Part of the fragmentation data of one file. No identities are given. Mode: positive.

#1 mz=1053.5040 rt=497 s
-----
263.188   0.06
286.990   0.66
373.685   0.07
406.952   0.08
448.489   0.05
483.772   0.06
562.949   0.05
705.658   0.06
933.546   1.00
1053.507   0.07
-----

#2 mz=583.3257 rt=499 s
-----
72.905   0.11
139.976   0.11
155.011   1.00
219.240   0.12
341.303   0.82
-----

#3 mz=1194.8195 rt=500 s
-----
563.225   1.00
619.289   0.42
675.355   0.69
729.287   0.52
731.415   0.70
785.354   0.12
787.468   0.14
843.533   0.18
899.601   0.13
1002.965   0.12
-----

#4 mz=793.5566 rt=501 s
-----
184.074   1.00
185.078   0.04
203.179   0.02
366.307   0.04
621.645   0.02
652.539   0.22
-----

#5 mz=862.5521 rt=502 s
-----
76.104   0.06
90.977   0.07
138.837   0.07
184.073   0.66
185.077   0.08
207.997   0.13
283.019   1.00
284.021   0.08
362.955   0.07
580.535   0.12
-----

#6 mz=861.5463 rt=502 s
-----
67.889   0.02
184.073   0.68
185.077   0.04
246.299   0.03
283.019   1.00
285.756   0.03
396.260   0.03
579.532   0.19
579.612   0.03
677.702   0.03
-----

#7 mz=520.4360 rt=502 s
-----
57.070   0.10
85.101   0.03
102.128   0.05
177.055   1.00
184.074   0.42
195.065   0.04
233.118   0.18
240.276   0.03
284.797   0.03
312.327   0.03
-----

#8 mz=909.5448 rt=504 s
-----
74.993   0.04
93.102   0.04
286.991   1.00
392.385   0.04
454.840   0.04
713.460   0.06
909.542   0.63
-----

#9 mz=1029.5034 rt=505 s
-----
271.134   0.06
286.991   0.70
452.298   0.06
656.124   0.08
878.936   0.08
909.545   1.00
-----

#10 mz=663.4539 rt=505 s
-----
55.976   0.12
301.015   0.15
371.714   0.14
418.367   0.13
495.262   1.00
500.271   0.14
551.327   0.68
607.393   0.22
-----

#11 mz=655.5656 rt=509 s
-----
68.970   0.19
120.104   0.20
139.107   0.25
157.963   0.24
274.785   0.24
433.999   0.23
500.397   0.24
604.119   0.26
655.564   1.00
-----

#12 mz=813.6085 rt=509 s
-----
184.074   1.00
185.077   0.31
186.078   0.22
341.306   0.03
454.160   0.02
629.549   0.07
-----

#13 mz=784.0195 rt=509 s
-----
86.096   0.02
184.073   1.00
-----

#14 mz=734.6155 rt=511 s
-----
184.073   1.00
185.077   0.04
186.078   0.03
-----

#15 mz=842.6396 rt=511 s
-----
65.893   0.03
71.943   0.04
75.976   0.04
184.073   1.00
249.186   0.04
434.517   0.04
473.418   0.04
657.567   0.22
784.583   0.06
840.831   0.05
-----

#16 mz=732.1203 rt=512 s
-----
86.096   0.02
184.073   1.00
185.077   0.05
-----

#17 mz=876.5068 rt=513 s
-----
146.982   0.29
231.025   0.08
353.222   0.07
551.498   0.08
573.482   0.27
599.624   0.07
689.310   0.07
697.476   0.31
756.552   1.00
772.040   0.07
-----

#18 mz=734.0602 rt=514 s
-----
184.073   1.00
-----

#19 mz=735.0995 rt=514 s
-----
86.096   0.02
184.073   1.00
185.077   0.04
-----

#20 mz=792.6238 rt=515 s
-----
184.074   1.00
607.555   0.06
651.526   0.05
734.568   0.07
-----

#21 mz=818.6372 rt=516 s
-----
184.074   1.00
760.582   0.09
-----

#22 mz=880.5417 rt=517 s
-----
146.982   0.50
377.978   0.10
388.181   0.09
439.718   0.12
547.868   0.10
577.517   0.14
599.504   0.67
649.663   0.11
723.495   0.71
782.568   1.00
-----

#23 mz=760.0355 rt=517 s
-----
184.073   1.00
-----

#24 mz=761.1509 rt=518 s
-----
86.096   0.02
184.073   1.00
185.077   0.06
-----

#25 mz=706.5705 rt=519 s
-----
59.049   0.02
184.073   1.00
203.242   0.02
208.062   0.02
294.930   0.03
384.129   0.03
426.894   0.03
429.331   0.02
527.823   0.02
544.984   0.03
-----

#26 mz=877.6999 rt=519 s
-----
88.112   0.18
119.868   0.04
132.858   0.05
184.073   1.00
273.828   0.05
344.242   0.05
705.955   0.06
760.580   0.22
-----

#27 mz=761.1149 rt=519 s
-----
86.096   0.02
184.073   1.00
185.077   0.06
-----

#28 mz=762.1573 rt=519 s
-----
86.096   0.02
184.073   1.00
185.077   0.16
186.078   0.02
-----

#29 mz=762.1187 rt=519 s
-----
86.096   0.02
184.073   1.00
185.077   0.16
186.078   0.02
-----

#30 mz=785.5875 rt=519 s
-----
86.097   0.03
184.073   1.00
185.077   0.06
-----

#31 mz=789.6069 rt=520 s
-----
81.070   0.03
83.086   0.03
95.086   0.05
97.101   0.04
109.101   0.03
184.073   0.26
185.077   0.09
186.078   0.06
265.253   0.04
605.551   1.00
-----

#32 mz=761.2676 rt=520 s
-----
86.096   0.02
184.073   1.00
185.077   0.06
-----

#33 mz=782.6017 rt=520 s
-----
86.096   0.32
146.982   1.00
184.073   0.22
467.254   0.04
577.519   0.29
599.501   0.85
600.503   0.02
723.493   0.50
-----

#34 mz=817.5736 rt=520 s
-----
81.070   0.04
83.086   0.04
184.074   0.07
329.093   0.04
631.563   0.18
632.570   1.00
790.428   0.04
-----

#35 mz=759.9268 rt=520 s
-----
86.096   0.02
184.073   1.00
-----

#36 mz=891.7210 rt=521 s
-----
71.086   0.04
83.086   0.03
95.086   0.10
97.101   0.04
109.101   0.04
123.117   0.03
184.073   0.95
631.566   1.00
632.567   0.13
760.583   0.16
-----

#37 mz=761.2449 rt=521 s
-----
86.097   0.02
184.073   1.00
185.077   0.05
-----

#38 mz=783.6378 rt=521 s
-----
86.096   0.34
146.982   1.00
184.074   0.92
577.517   0.06
578.523   0.28
599.500   0.10
600.505   0.80
601.502   0.04
723.486   0.05
724.498   0.46
-----

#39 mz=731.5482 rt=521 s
-----
184.073   1.00
590.524   0.07
-----

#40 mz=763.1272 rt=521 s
-----
86.096   0.03
184.073   1.00
185.077   0.28
186.078   0.13
-----

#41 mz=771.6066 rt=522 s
-----
97.897   0.02
167.075   0.03
184.073   1.00
185.077   0.17
200.984   0.02
216.245   0.03
249.161   0.03
268.011   0.03
699.954   0.03
700.076   0.03
-----

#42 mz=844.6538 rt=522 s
-----
184.073   1.00
544.915   0.03
718.757   0.03
786.600   0.14
-----

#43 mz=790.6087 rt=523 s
-----
71.086   0.04
81.070   0.04
83.086   0.04
95.086   0.06
97.101   0.05
184.073   0.07
185.077   0.04
265.253   0.05
352.284   0.04
605.550   1.00
-----

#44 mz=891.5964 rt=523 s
-----
81.070   0.04
95.086   0.03
161.888   0.02
184.073   0.67
341.304   0.06
620.404   0.04
631.567   1.00
760.576   0.13
-----

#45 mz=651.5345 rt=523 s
-----
59.937   0.55
150.185   0.64
309.914   0.58
316.029   0.59
338.023   0.59
389.650   0.62
505.734   0.65
651.537   1.00
-----

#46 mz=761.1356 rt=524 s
-----
86.097   0.02
184.073   1.00
185.077   0.05
-----

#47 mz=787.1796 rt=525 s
-----
86.096   0.02
184.073   1.00
185.077   0.05
-----

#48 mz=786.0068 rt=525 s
-----
184.073   1.00
-----

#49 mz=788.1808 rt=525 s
-----
86.096   0.02
184.073   1.00
185.077   0.16
186.078   0.03
-----

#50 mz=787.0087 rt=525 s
-----
86.096   0.02
184.073   1.00
185.077   0.03
-----

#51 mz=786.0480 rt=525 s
-----
184.073   1.00
-----

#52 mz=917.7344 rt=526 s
-----
69.057   0.03
97.120   0.03
184.073   1.00
209.929   0.04
240.035   0.03
331.258   0.03
334.380   0.03
489.855   0.03
657.580   0.05
786.602   0.05
-----

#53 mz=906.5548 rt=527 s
-----
86.096   0.12
146.982   0.46
279.229   0.08
545.818   0.10
603.531   0.10
609.242   0.07
625.518   0.68
749.516   0.60
808.582   1.00
815.699   0.08
-----

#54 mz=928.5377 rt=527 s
-----
86.097   0.13
117.890   0.05
146.982   0.44
377.761   0.06
540.280   0.06
570.005   0.07
603.535   0.09
625.518   0.66
749.511   0.53
808.586   1.00
-----

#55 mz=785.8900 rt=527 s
-----
86.096   0.02
184.073   1.00
-----

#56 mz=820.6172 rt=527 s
-----
79.067   0.03
82.867   0.03
182.961   0.04
184.073   1.00
425.859   0.04
-----

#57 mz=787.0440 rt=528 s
-----
86.096   0.02
184.073   1.00
185.077   0.04
-----

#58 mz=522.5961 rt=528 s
-----
65.929   0.02
216.060   0.02
265.272   0.02
522.598   1.00
-----

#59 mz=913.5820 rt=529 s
-----
283.020   1.00
551.324   0.12
635.525   0.10
711.598   0.11
763.893   0.12
-----

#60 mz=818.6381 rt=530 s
-----
184.074   1.00
633.571   0.08
760.581   0.05
-----

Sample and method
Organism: Homo sapiens
MS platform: Thermo Q Exactive Orbitrap
Study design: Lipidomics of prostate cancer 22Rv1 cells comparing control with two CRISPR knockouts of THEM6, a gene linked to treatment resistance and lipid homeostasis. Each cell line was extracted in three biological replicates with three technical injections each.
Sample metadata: strain: 22Rv1; material: prostate cancer cells; extract: butanol-methanol 1:1; genotype: THEM6 knockout 2 (CRISPR); chromatography: Reversed phase; Acquity CSH C18 (100 x 2.1mm, 1.7um)
Data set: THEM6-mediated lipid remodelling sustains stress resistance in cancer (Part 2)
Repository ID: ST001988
